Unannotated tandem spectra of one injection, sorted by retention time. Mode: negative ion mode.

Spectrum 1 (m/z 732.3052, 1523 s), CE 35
MAJOR (above 25% of base peak)	714.391 715.368
MINOR (below 25%)	369.250 467.227 468.298 696.335

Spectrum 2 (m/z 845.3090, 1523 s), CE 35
MAJOR (above 25% of base peak)	471.298 618.308 747.380
MINOR (below 25%)	274.300 291.205 420.427 427.424 459.211 489.402 507.446 600.287 729.345 827.348

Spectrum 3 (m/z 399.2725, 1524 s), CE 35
MAJOR (above 25% of base peak)	173.045 357.286
MINOR (below 25%)	131.022 156.058 225.128 286.208 313.359 338.764 339.382 355.335 382.385

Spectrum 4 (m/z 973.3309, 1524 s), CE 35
MAJOR (above 25% of base peak)	875.402
MINOR (below 25%)	384.218 513.248 531.384 600.280 845.362 857.394

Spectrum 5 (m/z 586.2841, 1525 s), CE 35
MAJOR (above 25% of base peak)	242.044 568.302 569.283
MINOR (below 25%)	224.126 228.169 260.080 325.151 342.292 343.244 471.333 551.303

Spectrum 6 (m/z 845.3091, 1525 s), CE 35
MAJOR (above 25% of base peak)	471.228 618.242 747.446
MINOR (below 25%)	291.344 420.355 427.417 459.167 489.415 507.269 600.281 729.436 827.372

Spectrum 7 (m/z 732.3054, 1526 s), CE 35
MAJOR (above 25% of base peak)	714.343 715.346
MINOR (below 25%)	369.258 467.237 468.263 696.306

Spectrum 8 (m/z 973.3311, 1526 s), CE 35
MAJOR (above 25% of base peak)	875.413
MINOR (below 25%)	384.238 513.354 531.336 600.348 845.376 857.471

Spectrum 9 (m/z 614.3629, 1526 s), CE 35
MAJOR (above 25% of base peak)	455.433 570.396
MINOR (below 25%)	552.382 596.399

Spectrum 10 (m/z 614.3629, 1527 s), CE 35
MAJOR (above 25% of base peak)	570.413
MINOR (below 25%)	455.417 552.382 553.343 596.323 597.438

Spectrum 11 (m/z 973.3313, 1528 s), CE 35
MAJOR (above 25% of base peak)	875.406
MINOR (below 25%)	384.287 513.381 600.432 845.382 857.399

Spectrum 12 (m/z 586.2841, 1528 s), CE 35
MAJOR (above 25% of base peak)	242.183 568.325 569.290
MINOR (below 25%)	209.105 224.125 228.289 243.164 260.087 325.191 343.318 439.303 454.183 471.404 472.454 551.322 570.387

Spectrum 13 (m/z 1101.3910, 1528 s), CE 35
MAJOR (above 25% of base peak)	1003.436
MINOR (below 25%)	512.404 641.405 659.380 728.396 973.477 985.428

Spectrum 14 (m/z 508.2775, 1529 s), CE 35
MAJOR (above 25% of base peak)	464.346
MINOR (below 25%)	490.309

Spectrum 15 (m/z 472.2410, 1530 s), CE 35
MAJOR (above 25% of base peak)	339.313 357.263 454.301
MINOR (below 25%)	340.264 436.343 455.268

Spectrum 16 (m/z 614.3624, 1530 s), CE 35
MAJOR (above 25% of base peak)	455.458 570.428
MINOR (below 25%)	552.381 553.443 596.375 597.387

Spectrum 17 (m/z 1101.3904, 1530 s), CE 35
MAJOR (above 25% of base peak)	1003.438
MINOR (below 25%)	512.318 641.418 659.385 728.430 973.455 985.450

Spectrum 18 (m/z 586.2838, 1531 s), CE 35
MAJOR (above 25% of base peak)	242.076 568.388 569.337
MINOR (below 25%)	224.127 228.197 243.107 325.175 343.237 439.176 471.343 472.463 551.317 570.436

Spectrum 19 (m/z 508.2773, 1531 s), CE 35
MAJOR (above 25% of base peak)	464.337
MINOR (below 25%)	490.321

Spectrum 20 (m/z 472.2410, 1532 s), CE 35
MAJOR (above 25% of base peak)	339.308 357.331 454.269
MINOR (below 25%)	340.377 436.266 455.307

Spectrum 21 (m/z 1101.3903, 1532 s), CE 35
MAJOR (above 25% of base peak)	1003.521
MINOR (below 25%)	512.342 641.442 728.329 973.507 985.431

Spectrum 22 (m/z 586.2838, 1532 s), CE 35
MAJOR (above 25% of base peak)	242.097 568.318 569.322
MINOR (below 25%)	224.115 225.051 228.204 243.151 260.174 325.152 343.336 471.332 472.377 525.370 550.411 551.409 570.272

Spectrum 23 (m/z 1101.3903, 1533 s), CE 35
MAJOR (above 25% of base peak)	1003.463 1004.467
MINOR (below 25%)	512.332 641.373 659.346 728.363 973.466 974.528 985.419 986.549

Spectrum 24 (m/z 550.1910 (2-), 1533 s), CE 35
MAJOR (above 25% of base peak)	501.438 1003.442 1021.421
MINOR (below 25%)	541.276 1004.465 1022.461

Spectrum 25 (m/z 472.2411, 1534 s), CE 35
MAJOR (above 25% of base peak)	339.286 357.276 454.282
MINOR (below 25%)	340.377 411.297 436.314 455.244

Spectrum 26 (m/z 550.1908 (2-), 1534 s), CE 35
MAJOR (above 25% of base peak)	501.417 1003.447 1021.467
MINOR (below 25%)	492.507 512.347 1004.425 1022.513

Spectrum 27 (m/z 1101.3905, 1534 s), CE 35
MAJOR (above 25% of base peak)	1003.414 1004.440
MINOR (below 25%)	512.383 513.368 641.292 642.364 659.362 728.430 973.483 974.600 985.482 986.432

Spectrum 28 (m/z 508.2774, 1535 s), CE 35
MAJOR (above 25% of base peak)	464.332

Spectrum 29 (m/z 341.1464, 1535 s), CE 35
MAJOR (above 25% of base peak)	226.088 323.215
MINOR (below 25%)	130.984 208.181 297.232

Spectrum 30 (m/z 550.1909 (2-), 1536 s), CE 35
MAJOR (above 25% of base peak)	501.405 1003.423 1021.468
MINOR (below 25%)	1004.523 1022.517

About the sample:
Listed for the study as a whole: food metagenome, blank sample
MS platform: LTQ-FT (Thermo Fisher Scientific)
Sample: organism: food metagenome; food: Cheeses (processed)
Title: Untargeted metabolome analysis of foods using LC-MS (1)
